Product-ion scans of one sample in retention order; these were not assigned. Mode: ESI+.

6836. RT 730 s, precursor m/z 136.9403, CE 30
130.2663|95
129.5950|99
104.9041|87
97.5227|89
91.8627|100
77.5146|94
67.5858|89
58.6674|97

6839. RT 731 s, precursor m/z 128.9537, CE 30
128.9537|100
67.9537|1
62.9825|19

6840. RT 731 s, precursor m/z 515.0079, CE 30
268.9985|20
186.9955|100
104.9928|49

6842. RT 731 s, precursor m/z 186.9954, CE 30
104.9928|100

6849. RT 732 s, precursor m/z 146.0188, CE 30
101.1377|36
87.0446|100
79.0825|35
70.9233|43
63.0259|40

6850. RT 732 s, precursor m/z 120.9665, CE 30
107.2935|100
105.5963|93
82.8016|99
66.1449|79
61.1876|90

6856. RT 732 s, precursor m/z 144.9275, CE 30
144.9275|100
135.0454|10
81.9394|8
71.9565|7

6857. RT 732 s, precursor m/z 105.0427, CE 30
98.1692|100
93.3788|99
80.4869|90
73.3984|95
72.5855|80
52.6982|96

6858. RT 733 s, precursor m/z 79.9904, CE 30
76.4843|66
59.1003|51
53.0393|100

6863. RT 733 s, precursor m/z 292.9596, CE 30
128.9538|100

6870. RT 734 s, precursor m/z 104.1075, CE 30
104.1075|100
60.0815|42
59.0736|2
58.0658|6

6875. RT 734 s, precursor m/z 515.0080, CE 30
268.9985|22
186.9955|100
104.9928|47

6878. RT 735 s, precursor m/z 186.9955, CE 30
104.9928|100

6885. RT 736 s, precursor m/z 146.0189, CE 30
91.0849|18
87.0447|100
60.0815|45
50.9430|14

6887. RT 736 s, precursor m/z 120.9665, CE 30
114.1470|87
108.9327|70
107.2899|79
101.3516|100
99.6836|73
97.7426|74
96.6169|67
94.6940|74
79.7894|81
77.0348|67

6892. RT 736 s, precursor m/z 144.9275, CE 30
144.9277|100
101.1261|11
63.0174|9
62.9605|9

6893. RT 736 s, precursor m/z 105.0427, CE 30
83.0870|92
75.1722|100
55.3912|92

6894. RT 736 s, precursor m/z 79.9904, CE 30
73.5990|41
72.6633|40
61.0442|36
56.1857|36
54.5384|37
53.0394|100

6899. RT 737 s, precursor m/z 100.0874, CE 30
100.0874|41
83.0610|100
57.0455|4
56.0502|10

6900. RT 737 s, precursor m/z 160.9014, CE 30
160.9015|100
78.9563|5

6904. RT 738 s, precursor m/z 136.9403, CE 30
103.9485|81
85.8012|81
83.2272|96
71.5656|73
64.9042|100
60.7599|84
60.3277|80

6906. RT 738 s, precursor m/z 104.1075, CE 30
104.1075|100
60.0815|40
59.0737|1
58.0659|5

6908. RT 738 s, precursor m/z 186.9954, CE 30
104.9928|100

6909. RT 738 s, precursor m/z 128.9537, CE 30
128.9537|100
111.0920|4
64.0697|3
62.9824|19

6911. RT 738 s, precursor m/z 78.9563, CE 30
78.9563|100
63.9984|16
61.0624|4
61.0112|7
60.2684|5
57.1759|5

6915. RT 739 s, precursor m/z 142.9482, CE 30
138.3349|75
124.9375|96
115.6515|85
107.2925|84
95.7022|83
95.6986|100
85.8898|89
71.6658|92
52.4840|81
52.2501|91
50.8151|77

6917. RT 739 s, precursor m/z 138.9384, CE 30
107.2883|100
93.5220|81
90.4302|79
73.1445|83
63.6424|79
55.8853|69
55.7176|89
55.3462|72
54.5338|78

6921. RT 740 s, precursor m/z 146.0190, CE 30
95.9959|6
87.0447|100
60.0815|36

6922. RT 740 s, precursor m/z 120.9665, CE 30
104.0277|99
103.5103|100
84.5748|85
82.2322|81
75.4431|81
58.9026|96

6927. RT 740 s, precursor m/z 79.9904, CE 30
77.5130|58
69.8350|51
57.2832|59
56.9274|53
56.0056|61
53.0394|100

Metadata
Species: Mus musculus
Instrument: Thermo Q Exactive HF-X Orbitrap
Extract: acetonitrile/methanol/water 4/4/2
Genotype: wild type
Treatment: fed (control)
Material: Liver
Method: HILIC positive mode
Title: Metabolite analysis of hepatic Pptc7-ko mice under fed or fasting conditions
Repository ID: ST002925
